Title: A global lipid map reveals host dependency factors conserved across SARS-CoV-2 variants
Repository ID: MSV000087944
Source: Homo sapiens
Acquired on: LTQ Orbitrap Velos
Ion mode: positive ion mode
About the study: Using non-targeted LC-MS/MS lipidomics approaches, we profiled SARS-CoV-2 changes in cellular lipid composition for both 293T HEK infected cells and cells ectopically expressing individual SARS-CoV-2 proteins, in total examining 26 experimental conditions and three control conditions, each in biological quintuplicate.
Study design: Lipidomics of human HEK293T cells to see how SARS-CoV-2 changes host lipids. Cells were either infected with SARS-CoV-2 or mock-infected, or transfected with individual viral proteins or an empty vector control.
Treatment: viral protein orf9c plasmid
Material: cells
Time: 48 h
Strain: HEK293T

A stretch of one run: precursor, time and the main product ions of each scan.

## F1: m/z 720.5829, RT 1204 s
<peaks>
- mz:184.0739 ab:100
- mz:185.0775 ab:26
- mz:186.0782 ab:11
</peaks>

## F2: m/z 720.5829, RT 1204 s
<peaks>
- mz:184.0940 ab:100
- mz:185.0931 ab:31
- mz:186.0977 ab:14
</peaks>

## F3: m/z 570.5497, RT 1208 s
<peaks>
- mz:121.1240 ab:5
- mz:123.1577 ab:7
- mz:135.0841 ab:15
- mz:137.1529 ab:6
- mz:149.1337 ab:10
- mz:151.1450 ab:5
- mz:163.1898 ab:6
- mz:225.2242 ab:46
- mz:254.2953 ab:24
- mz:272.3142 ab:100
- mz:328.3689 ab:13
- mz:496.4952 ab:13
</peaks>

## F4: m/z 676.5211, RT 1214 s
<peaks>
- mz:238.2263 ab:4
- mz:266.2862 ab:7
- mz:267.2893 ab:8
- mz:268.2928 ab:4
- mz:311.2592 ab:59
- mz:312.2627 ab:100
- mz:313.2655 ab:58
- mz:364.2617 ab:9
- mz:365.2664 ab:11
- mz:366.2690 ab:10
- mz:535.5076 ab:10
</peaks>

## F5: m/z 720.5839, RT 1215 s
<peaks>
- mz:184.0742 ab:100
- mz:185.0778 ab:26
- mz:186.0785 ab:11
</peaks>

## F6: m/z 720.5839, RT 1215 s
<peaks>
- mz:184.0398 ab:100
- mz:185.0388 ab:30
- mz:186.0242 ab:11
</peaks>

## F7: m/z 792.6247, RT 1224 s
<peaks>
- mz:184.0948 ab:20
- mz:605.5468 ab:6
- mz:606.6095 ab:8
- mz:607.5975 ab:30
- mz:650.5657 ab:4
- mz:651.5705 ab:100
- mz:732.6986 ab:5
- mz:733.6004 ab:16
- mz:734.5714 ab:58
- mz:749.3972 ab:6
- mz:774.5463 ab:10
</peaks>

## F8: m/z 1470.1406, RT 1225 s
<peaks>
- mz:734.0143 ab:5
- mz:734.6226 ab:57
- mz:735.6019 ab:100
- mz:736.5892 ab:52
- mz:748.5404 ab:9
- mz:749.6095 ab:16
- mz:750.6005 ab:8
- mz:918.6161 ab:6
- mz:1411.2488 ab:5
</peaks>

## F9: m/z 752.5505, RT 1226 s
<peaks>
- mz:361.3369 ab:6
- mz:362.3274 ab:11
- mz:363.4482 ab:9
- mz:364.3095 ab:64
- mz:365.3229 ab:100
- mz:366.3207 ab:46
- mz:387.3503 ab:28
- mz:388.3571 ab:57
- mz:389.3564 ab:35
- mz:390.3602 ab:21
- mz:391.3731 ab:39
- mz:392.3561 ab:19
- mz:611.5652 ab:11
- mz:693.5854 ab:5
- mz:709.5200 ab:15
- mz:734.7110 ab:57
</peaks>

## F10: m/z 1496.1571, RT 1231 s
<peaks>
- mz:734.5878 ab:67
- mz:735.6184 ab:100
- mz:736.5830 ab:41
- mz:748.6414 ab:6
- mz:749.6187 ab:16
- mz:750.6205 ab:9
- mz:760.6199 ab:70
- mz:761.6346 ab:94
- mz:762.6155 ab:63
- mz:774.5989 ab:8
- mz:775.5876 ab:16
- mz:776.6838 ab:8
- mz:918.5735 ab:6
- mz:919.6714 ab:6
- mz:944.7098 ab:7
- mz:945.8176 ab:6
- mz:1437.1907 ab:6
</peaks>

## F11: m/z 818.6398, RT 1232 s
<peaks>
- mz:184.0446 ab:100
- mz:480.3906 ab:5
- mz:578.4673 ab:16
- mz:633.6018 ab:5
- mz:677.6046 ab:13
- mz:760.5757 ab:62
</peaks>

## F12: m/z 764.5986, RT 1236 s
<peaks>
- mz:184.0742 ab:100
- mz:185.0778 ab:47
- mz:186.0786 ab:48
- mz:187.0821 ab:10
</peaks>

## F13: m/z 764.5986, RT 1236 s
<peaks>
- mz:183.9777 ab:100
- mz:184.9802 ab:49
- mz:186.0155 ab:51
- mz:187.0012 ab:11
</peaks>

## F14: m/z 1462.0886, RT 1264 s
<peaks>
- mz:577.6220 ab:100
- mz:603.6292 ab:66
- mz:718.6273 ab:40
- mz:740.5527 ab:18
- mz:744.7808 ab:43
- mz:865.2855 ab:5
</peaks>

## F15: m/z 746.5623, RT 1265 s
<peaks>
- mz:176.9933 ab:14
- mz:184.0741 ab:100
- mz:185.0779 ab:8
- mz:186.0793 ab:5
- mz:605.5435 ab:28
</peaks>

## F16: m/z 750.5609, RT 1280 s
<peaks>
- mz:184.0351 ab:100
- mz:185.0962 ab:19
- mz:186.1749 ab:5
- mz:364.3210 ab:5
- mz:392.3423 ab:6
- mz:625.5936 ab:7
- mz:626.5442 ab:15
- mz:663.4877 ab:12
- mz:706.5051 ab:15
- mz:707.6496 ab:19
- mz:750.5604 ab:19
</peaks>

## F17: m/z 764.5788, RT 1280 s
<peaks>
- mz:378.2452 ab:100
- mz:387.2637 ab:54
- mz:404.2841 ab:12
- mz:746.6055 ab:17
</peaks>

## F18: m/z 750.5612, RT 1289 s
<peaks>
- mz:184.0466 ab:100
- mz:185.0948 ab:17
- mz:186.0522 ab:12
- mz:364.4249 ab:27
- mz:387.3858 ab:19
- mz:390.4536 ab:10
- mz:392.4428 ab:38
- mz:462.4663 ab:6
- mz:586.9318 ab:4
- mz:603.6058 ab:5
- mz:604.7432 ab:7
- mz:609.5665 ab:13
- mz:626.5767 ab:30
- mz:652.5272 ab:10
- mz:691.7018 ab:5
- mz:706.6222 ab:6
- mz:707.6326 ab:17
- mz:721.4551 ab:9
- mz:729.0546 ab:8
- mz:732.3963 ab:8
</peaks>

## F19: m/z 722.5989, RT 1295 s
<peaks>
- mz:184.0743 ab:100
- mz:185.0779 ab:27
- mz:186.0787 ab:11
</peaks>

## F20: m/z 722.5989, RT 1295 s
<peaks>
- mz:184.0167 ab:100
- mz:185.0264 ab:31
- mz:186.0424 ab:10
</peaks>

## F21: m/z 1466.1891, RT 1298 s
<peaks>
- mz:720.6129 ab:100
- mz:721.6644 ab:27
- mz:722.6698 ab:12
- mz:734.7227 ab:12
- mz:744.6175 ab:11
- mz:745.8219 ab:29
- mz:746.6783 ab:93
- mz:760.6946 ab:15
- mz:903.5659 ab:9
- mz:929.7274 ab:8
- mz:1407.3668 ab:5
</peaks>

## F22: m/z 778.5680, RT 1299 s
<peaks>
- mz:385.2870 ab:20
- mz:386.3156 ab:38
- mz:387.3272 ab:28
- mz:389.4075 ab:20
- mz:390.3281 ab:34
- mz:392.3268 ab:71
- mz:393.3526 ab:100
- mz:394.3198 ab:49
- mz:637.5848 ab:8
- mz:735.6209 ab:7
- mz:759.6872 ab:8
- mz:760.6454 ab:38
</peaks>

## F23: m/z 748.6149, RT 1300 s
<peaks>
- mz:184.0331 ab:100
- mz:185.0334 ab:22
- mz:186.0208 ab:9
- mz:607.5222 ab:7
- mz:705.4626 ab:57
</peaks>

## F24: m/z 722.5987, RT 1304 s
<peaks>
- mz:184.0741 ab:100
- mz:185.0777 ab:27
- mz:186.0785 ab:11
</peaks>

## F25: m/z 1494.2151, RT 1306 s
<peaks>
- mz:746.6071 ab:58
- mz:747.6285 ab:100
- mz:748.6156 ab:49
- mz:760.5675 ab:9
- mz:761.6252 ab:16
- mz:762.6296 ab:6
- mz:929.7145 ab:4
- mz:930.6765 ab:7
- mz:931.6511 ab:5
- mz:1435.2827 ab:6
</peaks>

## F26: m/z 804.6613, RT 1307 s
<peaks>
- mz:184.2108 ab:10
- mz:390.3047 ab:100
- mz:414.4543 ab:5
- mz:415.3418 ab:57
- mz:418.4698 ab:4
- mz:419.4976 ab:10
- mz:420.3858 ab:6
- mz:464.4839 ab:6
- mz:523.4476 ab:4
- mz:605.6093 ab:21
- mz:619.6339 ab:37
- mz:663.6429 ab:37
- mz:745.7368 ab:25
- mz:746.7991 ab:20
- mz:761.1189 ab:15
- mz:761.7336 ab:19
- mz:786.6746 ab:15
</peaks>

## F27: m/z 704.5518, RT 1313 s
<peaks>
- mz:184.0749 ab:13
- mz:266.2860 ab:15
- mz:267.2896 ab:8
- mz:313.2762 ab:7
- mz:314.2784 ab:12
- mz:315.2820 ab:7
- mz:339.2911 ab:63
- mz:340.2943 ab:100
- mz:341.2978 ab:74
- mz:364.2635 ab:10
- mz:365.2660 ab:14
- mz:366.2697 ab:8
</peaks>

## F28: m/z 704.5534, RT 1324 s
<peaks>
- mz:340.3333 ab:6
- mz:341.3328 ab:4
- mz:364.2840 ab:13
- mz:365.2686 ab:20
- mz:366.2861 ab:11
- mz:392.3245 ab:4
- mz:393.3188 ab:4
- mz:563.5505 ab:100
- mz:686.7133 ab:6
</peaks>

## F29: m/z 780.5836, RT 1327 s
<peaks>
- mz:387.2679 ab:28
- mz:388.2887 ab:47
- mz:389.2834 ab:31
- mz:392.2790 ab:70
- mz:393.2818 ab:100
- mz:394.2792 ab:48
- mz:639.5771 ab:21
- mz:721.5129 ab:39
- mz:737.5390 ab:10
- mz:761.5991 ab:7
- mz:762.5508 ab:38
</peaks>

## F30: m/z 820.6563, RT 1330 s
<peaks>
- mz:184.0570 ab:30
- mz:504.4060 ab:4
- mz:635.6819 ab:12
- mz:679.7297 ab:9
- mz:760.4575 ab:4
- mz:761.6448 ab:41
- mz:762.6489 ab:100
</peaks>

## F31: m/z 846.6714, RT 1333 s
<peaks>
- mz:184.0397 ab:12
- mz:661.6217 ab:100
- mz:705.6143 ab:5
- mz:788.6456 ab:57
</peaks>

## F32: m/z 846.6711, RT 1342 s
<peaks>
- mz:661.6937 ab:100
- mz:705.7112 ab:44
- mz:786.7545 ab:5
- mz:787.8235 ab:4
- mz:788.7217 ab:39
</peaks>

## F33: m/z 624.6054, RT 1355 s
<peaks>
- mz:211.0426 ab:7
- mz:225.0300 ab:4
- mz:283.2603 ab:13
- mz:284.3041 ab:5
- mz:297.2679 ab:31
- mz:311.3157 ab:6
- mz:338.3731 ab:7
- mz:339.3784 ab:10
- mz:548.5869 ab:100
- mz:566.5629 ab:87
- mz:567.6157 ab:5
- mz:568.6566 ab:9
- mz:597.2022 ab:5
- mz:605.7048 ab:14
- mz:606.5711 ab:10
</peaks>

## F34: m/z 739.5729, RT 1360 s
<peaks>
- mz:164.0191 ab:5
- mz:236.2967 ab:7
- mz:264.3200 ab:40
- mz:265.3200 ab:11
- mz:400.3792 ab:10
- mz:414.3290 ab:4
- mz:557.9950 ab:5
- mz:558.6888 ab:48
- mz:559.6690 ab:30
- mz:560.7368 ab:8
- mz:561.7028 ab:7
- mz:575.6641 ab:4
- mz:576.6768 ab:21
- mz:577.6757 ab:15
- mz:597.7326 ab:4
- mz:615.6511 ab:5
- mz:695.6172 ab:100
- mz:696.6287 ab:88
</peaks>

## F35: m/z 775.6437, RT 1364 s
<peaks>
- mz:184.0470 ab:54
- mz:185.0689 ab:8
- mz:414.3074 ab:6
- mz:632.6840 ab:23
- mz:633.7090 ab:23
- mz:634.6201 ab:100
- mz:650.7298 ab:11
- mz:651.6600 ab:51
- mz:677.6771 ab:20
- mz:716.5599 ab:11
- mz:717.6535 ab:17
- mz:732.6787 ab:7
- mz:733.5921 ab:21
- mz:775.6480 ab:11
</peaks>

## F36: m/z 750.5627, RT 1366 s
<peaks>
- mz:183.9908 ab:87
- mz:185.0026 ab:26
- mz:364.3230 ab:7
- mz:387.3301 ab:5
- mz:390.3393 ab:4
- mz:603.6479 ab:8
- mz:604.6483 ab:7
- mz:609.6721 ab:20
- mz:625.7151 ab:16
- mz:626.6833 ab:26
- mz:627.5713 ab:6
- mz:706.6603 ab:6
- mz:707.5209 ab:100
- mz:732.6060 ab:5
</peaks>

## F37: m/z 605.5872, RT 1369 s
<peaks>
- mz:265.2375 ab:5
- mz:299.2744 ab:80
- mz:341.3384 ab:16
- mz:346.4152 ab:70
- mz:569.7578 ab:8
- mz:570.6414 ab:100
- mz:588.5673 ab:90
</peaks>

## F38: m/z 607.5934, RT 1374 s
<peaks>
- mz:121.1015 ab:4
- mz:137.1322 ab:4
- mz:154.1149 ab:6
- mz:252.2686 ab:4
- mz:324.0288 ab:7
- mz:439.2068 ab:17
- mz:455.4280 ab:4
- mz:495.2682 ab:100
- mz:551.3305 ab:57
- mz:559.5839 ab:4
</peaks>

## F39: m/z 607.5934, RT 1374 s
<peaks>
- mz:299.2130 ab:17
- mz:300.2623 ab:25
- mz:301.3057 ab:23
- mz:342.4008 ab:7
- mz:346.3231 ab:13
- mz:347.3891 ab:25
- mz:348.3449 ab:25
- mz:495.2229 ab:17
- mz:551.2677 ab:100
- mz:571.6096 ab:11
- mz:572.5425 ab:90
- mz:589.7966 ab:17
- mz:590.6195 ab:64
</peaks>

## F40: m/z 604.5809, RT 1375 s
<peaks>
- mz:282.3126 ab:14
- mz:299.2927 ab:50
- mz:345.3785 ab:59
- mz:347.4153 ab:7
- mz:361.3176 ab:5
- mz:568.7178 ab:7
- mz:569.6561 ab:93
- mz:574.7043 ab:12
- mz:585.9990 ab:8
- mz:586.7034 ab:100
- mz:587.6265 ab:75
</peaks>

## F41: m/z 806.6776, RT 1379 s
<peaks>
- mz:294.3312 ab:6
- mz:386.3712 ab:4
- mz:392.3117 ab:100
- mz:415.3473 ab:60
- mz:420.3688 ab:8
- mz:421.3727 ab:15
- mz:422.3830 ab:8
- mz:665.5933 ab:9
- mz:788.6962 ab:20
</peaks>

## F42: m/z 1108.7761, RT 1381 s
<peaks>
- mz:565.4525 ab:10
- mz:586.7959 ab:9
- mz:604.8294 ab:25
- mz:687.6270 ab:4
- mz:706.7974 ab:6
- mz:727.6987 ab:7
- mz:766.9327 ab:16
- mz:770.5225 ab:21
- mz:794.9885 ab:5
- mz:946.6366 ab:14
- mz:949.9299 ab:7
- mz:968.5460 ab:7
- mz:1040.7654 ab:12
- mz:1048.9460 ab:6
- mz:1058.7816 ab:5
- mz:1075.1339 ab:10
- mz:1090.8253 ab:100
- mz:1091.6564 ab:13
</peaks>

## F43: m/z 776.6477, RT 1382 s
<peaks>
- mz:184.0467 ab:100
- mz:185.0522 ab:19
- mz:186.0726 ab:5
- mz:635.6094 ab:9
- mz:733.5540 ab:52
</peaks>

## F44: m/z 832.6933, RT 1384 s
<peaks>
- mz:184.1253 ab:10
- mz:415.3725 ab:39
- mz:418.3544 ab:100
- mz:446.3863 ab:9
- mz:447.4559 ab:10
- mz:492.4116 ab:8
- mz:493.3140 ab:6
- mz:495.3646 ab:6
- mz:523.3643 ab:11
- mz:647.7209 ab:26
- mz:690.7160 ab:9
- mz:691.6864 ab:75
- mz:730.8207 ab:10
- mz:731.6326 ab:24
- mz:750.7350 ab:9
- mz:772.7698 ab:13
- mz:773.6067 ab:23
- mz:774.6157 ab:57
- mz:775.7047 ab:7
- mz:788.8694 ab:7
- mz:789.7124 ab:13
- mz:814.5961 ab:19
</peaks>

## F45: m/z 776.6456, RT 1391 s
<peaks>
- mz:184.0581 ab:100
- mz:185.0413 ab:23
- mz:186.0551 ab:5
- mz:776.6341 ab:13
</peaks>

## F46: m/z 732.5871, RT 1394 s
<peaks>
- mz:339.3092 ab:8
- mz:340.3398 ab:10
- mz:341.3466 ab:8
- mz:365.2848 ab:7
- mz:392.3386 ab:23
- mz:393.3175 ab:36
- mz:394.3157 ab:22
- mz:591.5870 ab:100
- mz:714.6224 ab:13
</peaks>

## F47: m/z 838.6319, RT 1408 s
<peaks>
- mz:146.9824 ab:100
- mz:467.2548 ab:4
- mz:633.5839 ab:41
- mz:653.6061 ab:7
- mz:654.6094 ab:24
- mz:655.5637 ab:60
- mz:778.6023 ab:9
- mz:779.5573 ab:19
- mz:838.6335 ab:8
</peaks>

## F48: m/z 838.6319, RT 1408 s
<peaks>
- mz:655.6249 ab:15
- mz:778.6990 ab:23
- mz:779.8518 ab:100
</peaks>

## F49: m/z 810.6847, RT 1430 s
<peaks>
- mz:120.9666 ab:21
- mz:133.0866 ab:7
- mz:146.9824 ab:100
- mz:164.0090 ab:28
- mz:184.0742 ab:42
- mz:185.0769 ab:6
- mz:207.9990 ab:10
- mz:250.2540 ab:5
- mz:262.2541 ab:30
- mz:264.2692 ab:5
- mz:417.3374 ab:5
- mz:418.3420 ab:8
- mz:467.2538 ab:5
- mz:605.5593 ab:23
- mz:626.5860 ab:36
- mz:627.5232 ab:19
- mz:627.6066 ab:53
- mz:647.6011 ab:26
- mz:669.5804 ab:19
- mz:750.5847 ab:14
- mz:751.5762 ab:51
- mz:767.5577 ab:6
</peaks>

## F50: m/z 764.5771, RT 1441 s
<peaks>
- mz:146.9824 ab:38
- mz:600.6116 ab:4
- mz:640.6031 ab:100
</peaks>

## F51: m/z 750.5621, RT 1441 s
<peaks>
- mz:124.8344 ab:7
- mz:146.9818 ab:15
- mz:161.0489 ab:7
- mz:164.0090 ab:11
- mz:184.0744 ab:100
- mz:185.0776 ab:24
- mz:186.0780 ab:13
- mz:246.8669 ab:7
- mz:366.7185 ab:7
- mz:387.2909 ab:12
- mz:495.8152 ab:6
- mz:504.8427 ab:9
- mz:542.7171 ab:6
- mz:571.5810 ab:6
- mz:603.1161 ab:7
- mz:621.7867 ab:6
- mz:626.5899 ab:35
- mz:654.7750 ab:7
- mz:660.4268 ab:6
- mz:676.5670 ab:6
- mz:707.5052 ab:12
- mz:716.5070 ab:10
</peaks>

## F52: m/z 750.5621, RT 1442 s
<peaks>
- mz:184.0416 ab:34
- mz:185.0555 ab:9
- mz:364.2892 ab:18
- mz:387.2959 ab:7
- mz:390.3470 ab:7
- mz:484.3526 ab:4
- mz:609.6511 ab:6
- mz:625.6578 ab:7
- mz:626.5981 ab:100
- mz:629.4341 ab:5
- mz:651.6945 ab:5
- mz:652.5821 ab:16
- mz:663.3885 ab:22
- mz:689.8906 ab:4
- mz:690.5615 ab:6
- mz:692.5618 ab:5
- mz:706.7603 ab:8
- mz:707.5207 ab:39
- mz:732.6840 ab:7
</peaks>

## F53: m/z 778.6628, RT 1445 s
<peaks>
- mz:184.0741 ab:100
- mz:185.0777 ab:25
- mz:186.0788 ab:8
</peaks>

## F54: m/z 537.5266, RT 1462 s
<peaks>
- mz:113.1076 ab:14
- mz:123.1262 ab:8
- mz:127.1391 ab:18
- mz:137.1649 ab:9
- mz:141.0823 ab:24
- mz:151.1689 ab:5
- mz:155.0941 ab:26
- mz:165.2060 ab:6
- mz:169.1100 ab:23
- mz:183.2139 ab:11
- mz:225.2186 ab:36
- mz:239.1816 ab:22
- mz:257.3129 ab:10
- mz:263.2797 ab:32
- mz:281.2232 ab:100
- mz:297.3015 ab:44
- mz:299.3750 ab:5
</peaks>

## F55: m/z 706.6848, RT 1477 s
<peaks>
- mz:184.0793 ab:40
- mz:356.3781 ab:15
- mz:357.3360 ab:6
- mz:414.9385 ab:31
- mz:450.4329 ab:6
- mz:454.2349 ab:16
- mz:479.4041 ab:8
- mz:547.7788 ab:11
- mz:579.4952 ab:10
- mz:580.5255 ab:40
- mz:581.3250 ab:14
- mz:603.5904 ab:20
- mz:614.7407 ab:15
- mz:630.6603 ab:92
- mz:634.6785 ab:16
- mz:644.9205 ab:6
- mz:646.6791 ab:12
- mz:648.2516 ab:18
- mz:650.0782 ab:5
- mz:675.6702 ab:25
- mz:688.6517 ab:100
- mz:689.5874 ab:16
</peaks>

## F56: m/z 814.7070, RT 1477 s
<peaks>
- mz:184.0738 ab:100
- mz:185.0768 ab:6
- mz:264.2691 ab:19
- mz:265.2734 ab:16
- mz:266.2746 ab:6
</peaks>

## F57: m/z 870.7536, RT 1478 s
<peaks>
- mz:184.0475 ab:17
- mz:632.6973 ab:16
- mz:650.6628 ab:9
- mz:794.1532 ab:11
- mz:794.7836 ab:100
- mz:811.9000 ab:11
- mz:812.6954 ab:29
- mz:870.7416 ab:6
</peaks>

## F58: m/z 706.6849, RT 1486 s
<peaks>
- mz:184.0742 ab:100
- mz:580.3757 ab:8
</peaks>

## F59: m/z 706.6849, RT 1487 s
<peaks>
- mz:183.9956 ab:98
- mz:185.0576 ab:7
- mz:328.2138 ab:8
- mz:356.3677 ab:9
- mz:357.3070 ab:17
- mz:392.4414 ab:10
- mz:448.3852 ab:6
- mz:462.5601 ab:5
- mz:517.5320 ab:12
- mz:565.5753 ab:7
- mz:579.2153 ab:28
- mz:580.4030 ab:100
- mz:590.4989 ab:16
- mz:630.6137 ab:14
- mz:631.9980 ab:5
- mz:632.6085 ab:9
- mz:646.8206 ab:8
- mz:648.5328 ab:69
- mz:670.5905 ab:7
- mz:675.6576 ab:20
- mz:688.6223 ab:93
- mz:689.5408 ab:10
</peaks>

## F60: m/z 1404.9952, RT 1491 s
<peaks>
- mz:532.3959 ab:26
- mz:611.3873 ab:29
- mz:704.4265 ab:37
- mz:754.5002 ab:14
- mz:798.7419 ab:24
- mz:808.1221 ab:9
- mz:832.3704 ab:16
- mz:843.4264 ab:14
- mz:858.5903 ab:100
- mz:859.6134 ab:14
- mz:870.4989 ab:38
- mz:1020.6057 ab:24
- mz:1063.9487 ab:15
- mz:1121.7917 ab:16
- mz:1202.7234 ab:17
- mz:1242.8956 ab:32
- mz:1343.1542 ab:9
- mz:1345.0996 ab:22
- mz:1347.0140 ab:14
- mz:1348.9528 ab:20
- mz:1359.3744 ab:23
- mz:1387.1146 ab:13
</peaks>
